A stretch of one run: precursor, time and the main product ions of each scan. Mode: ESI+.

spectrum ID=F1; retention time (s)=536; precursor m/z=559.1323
Ion m/z	Relative
559.133	100
559.426	2
559.519	2

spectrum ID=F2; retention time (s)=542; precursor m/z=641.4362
Ion m/z	Relative
641.436	100
641.533	1

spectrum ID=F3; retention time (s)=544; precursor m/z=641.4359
Ion m/z	Relative
641.436	100

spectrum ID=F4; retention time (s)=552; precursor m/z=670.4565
Ion m/z	Relative
184.072	5
670.456	100

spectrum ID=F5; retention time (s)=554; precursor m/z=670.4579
Ion m/z	Relative
184.070	2
670.459	100

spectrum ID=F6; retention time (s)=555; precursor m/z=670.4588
Ion m/z	Relative
184.074	3
670.460	100

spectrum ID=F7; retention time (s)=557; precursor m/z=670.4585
Ion m/z	Relative
184.073	2
670.459	100

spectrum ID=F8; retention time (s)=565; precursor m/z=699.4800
Ion m/z	Relative
226.950	3
699.480	100

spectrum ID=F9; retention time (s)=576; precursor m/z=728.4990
Ion m/z	Relative
184.076	16
339.288	8
589.496	4
728.501	100

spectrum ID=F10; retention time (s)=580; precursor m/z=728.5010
Ion m/z	Relative
135.006	2
184.074	10
339.293	5
728.501	100

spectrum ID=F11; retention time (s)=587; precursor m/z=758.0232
Ion m/z	Relative
86.097	3
125.004	4
184.074	100
185.076	7
216.925	4
226.953	4
402.236	5
758.023	39

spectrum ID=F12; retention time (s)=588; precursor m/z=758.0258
Ion m/z	Relative
184.074	100
185.080	4
351.253	3
756.517	2
758.023	59

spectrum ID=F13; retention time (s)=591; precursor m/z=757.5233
Ion m/z	Relative
124.999	2
184.074	64
185.077	3
307.289	2
754.574	2
757.521	100

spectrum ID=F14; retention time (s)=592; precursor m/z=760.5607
Ion m/z	Relative
184.074	49
185.079	3
392.296	3
481.225	2
757.522	99
758.022	100
758.526	50
759.026	13

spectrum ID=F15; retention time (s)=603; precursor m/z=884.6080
Ion m/z	Relative
884.610	100
884.724	4

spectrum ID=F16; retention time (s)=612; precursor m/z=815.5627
Ion m/z	Relative
146.979	6
184.074	61
757.511	5
815.562	100

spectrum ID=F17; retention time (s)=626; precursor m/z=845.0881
Ion m/z	Relative
216.924	7
706.446	8
845.088	100

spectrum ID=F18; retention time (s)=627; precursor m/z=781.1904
Ion m/z	Relative
184.073	7
781.191	100

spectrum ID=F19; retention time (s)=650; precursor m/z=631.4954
Ion m/z	Relative
158.965	15
226.949	5
293.211	4
586.531	5
629.476	15
631.496	100

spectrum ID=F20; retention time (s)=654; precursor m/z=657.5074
Ion m/z	Relative
216.924	7
218.919	5
226.950	11
252.877	6
317.212	5
319.228	5
533.423	17
655.493	19
657.511	100

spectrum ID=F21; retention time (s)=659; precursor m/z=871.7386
Ion m/z	Relative
633.526	7
732.452	5
869.722	75
871.738	100

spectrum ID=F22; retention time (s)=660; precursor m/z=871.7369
Ion m/z	Relative
226.951	5
252.880	4
300.901	5
321.242	6
323.256	4
549.489	4
575.502	5
615.492	6
869.720	59
871.738	100

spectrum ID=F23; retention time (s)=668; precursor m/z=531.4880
Ion m/z	Relative
90.977	12
158.965	21
226.954	15
529.415	3
531.486	100

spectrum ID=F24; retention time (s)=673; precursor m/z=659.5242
Ion m/z	Relative
158.964	8
226.951	7
321.243	9
377.264	5
521.452	4
657.438	4
657.513	15
659.528	100

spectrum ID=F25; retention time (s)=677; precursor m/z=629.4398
Ion m/z	Relative
90.978	4
158.965	5
226.950	4
273.179	2
560.503	5
561.452	100
562.454	39
563.455	9

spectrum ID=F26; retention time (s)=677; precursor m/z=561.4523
Ion m/z	Relative
559.136	7
559.380	5
559.519	33
561.451	100

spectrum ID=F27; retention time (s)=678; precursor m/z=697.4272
Ion m/z	Relative
90.976	3
158.965	4
560.502	20
561.450	100
562.454	38
563.458	8

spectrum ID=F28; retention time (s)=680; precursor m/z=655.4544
Ion m/z	Relative
321.240	2
587.466	100
588.470	43
589.474	12

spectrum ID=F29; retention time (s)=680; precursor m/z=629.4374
Ion m/z	Relative
90.977	3
226.952	4
560.503	100
561.452	28
561.506	43
562.456	11
562.510	10

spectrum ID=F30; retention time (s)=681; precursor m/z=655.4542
Ion m/z	Relative
90.978	3
586.518	3
587.466	100
588.469	39
589.472	12

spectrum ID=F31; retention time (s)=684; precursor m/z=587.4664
Ion m/z	Relative
585.456	80
587.467	100

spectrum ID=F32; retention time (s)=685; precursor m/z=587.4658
Ion m/z	Relative
158.964	7
529.385	6
585.454	43
587.467	100

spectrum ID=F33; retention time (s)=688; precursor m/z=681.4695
Ion m/z	Relative
613.485	100
614.485	39
615.494	12

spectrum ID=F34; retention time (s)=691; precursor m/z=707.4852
Ion m/z	Relative
90.983	4
158.967	8
200.951	12
575.466	6
639.500	100
640.502	40
641.507	14

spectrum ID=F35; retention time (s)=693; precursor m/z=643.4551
Ion m/z	Relative
90.976	9
200.953	5
574.517	12
575.467	100
576.471	48
577.471	12
640.501	16
641.326	9
641.543	5

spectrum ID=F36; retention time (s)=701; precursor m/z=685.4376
Ion m/z	Relative
685.438	100

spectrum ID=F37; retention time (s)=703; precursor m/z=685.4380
Ion m/z	Relative
685.438	100

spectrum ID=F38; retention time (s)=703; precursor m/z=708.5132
Ion m/z	Relative
495.268	67
496.268	25
551.330	79
552.334	29
607.393	100
608.399	37
639.497	13
663.461	64
664.458	40
665.462	10

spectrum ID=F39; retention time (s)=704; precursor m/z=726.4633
Ion m/z	Relative
685.438	100
686.441	50
687.444	11

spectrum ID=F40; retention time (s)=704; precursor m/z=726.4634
Ion m/z	Relative
685.438	100
686.441	49
687.445	10

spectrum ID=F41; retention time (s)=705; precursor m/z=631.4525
Ion m/z	Relative
158.965	13
226.952	8
563.468	100
564.470	51
565.468	5
628.500	5

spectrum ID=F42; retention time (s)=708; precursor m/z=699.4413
Ion m/z	Relative
158.967	5
563.464	100
564.473	38
565.473	6
696.139	6
696.469	15
696.800	7
697.133	7

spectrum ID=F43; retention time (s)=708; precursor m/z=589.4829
Ion m/z	Relative
309.334	3
310.316	4
587.553	15
589.483	100

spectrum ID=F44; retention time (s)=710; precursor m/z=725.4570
Ion m/z	Relative
158.964	4
589.481	100
590.487	41
591.490	10
685.440	22
686.443	9

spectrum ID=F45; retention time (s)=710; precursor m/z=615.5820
Ion m/z	Relative
615.499	33
615.583	100

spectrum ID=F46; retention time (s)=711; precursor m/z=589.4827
Ion m/z	Relative
310.313	12
327.336	4
587.553	25
589.484	100

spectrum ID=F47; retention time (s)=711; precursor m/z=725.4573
Ion m/z	Relative
90.977	3
589.482	100
590.484	30
591.491	6
685.438	33
686.446	15

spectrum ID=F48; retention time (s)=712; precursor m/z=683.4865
Ion m/z	Relative
90.976	3
615.497	100
616.501	48
617.505	8

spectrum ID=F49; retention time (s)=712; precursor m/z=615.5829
Ion m/z	Relative
615.497	88
615.581	100

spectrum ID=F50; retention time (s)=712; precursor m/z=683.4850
Ion m/z	Relative
90.978	3
615.497	100
616.500	40
617.504	8

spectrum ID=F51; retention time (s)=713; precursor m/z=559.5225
Ion m/z	Relative
559.519	100

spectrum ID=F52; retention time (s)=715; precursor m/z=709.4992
Ion m/z	Relative
641.514	100
642.517	35
643.523	16
706.141	6
706.469	8
707.165	9
707.481	5

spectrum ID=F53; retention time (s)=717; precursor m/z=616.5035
Ion m/z	Relative
540.003	15
616.507	100

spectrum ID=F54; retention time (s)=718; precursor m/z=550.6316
Ion m/z	Relative
550.629	100
550.709	5

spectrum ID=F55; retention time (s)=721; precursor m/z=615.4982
Ion m/z	Relative
313.270	4
615.499	100

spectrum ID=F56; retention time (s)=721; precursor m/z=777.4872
Ion m/z	Relative
641.510	100
642.517	39
643.524	11

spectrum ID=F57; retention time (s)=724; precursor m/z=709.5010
Ion m/z	Relative
641.514	100
642.518	43
643.525	11
706.146	4
706.488	5
706.819	4
707.155	3
707.489	3

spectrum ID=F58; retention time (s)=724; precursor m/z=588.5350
Ion m/z	Relative
587.549	16
588.536	100

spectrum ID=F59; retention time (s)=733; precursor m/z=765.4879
Ion m/z	Relative
158.966	9
226.953	11
294.942	4
629.512	100
630.515	42
631.517	11
763.509	5

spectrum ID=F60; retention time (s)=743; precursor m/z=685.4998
Ion m/z	Relative
90.977	3
617.512	100
618.517	52
619.520	8

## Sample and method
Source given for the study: food metagenome
Acquired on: maXis
Sample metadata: extract: ethanol-water (19:1); method: C18 RP-UHPLC, positive ESI, maXis Impact; material: ground meat; strain: conventional ground beef
Project: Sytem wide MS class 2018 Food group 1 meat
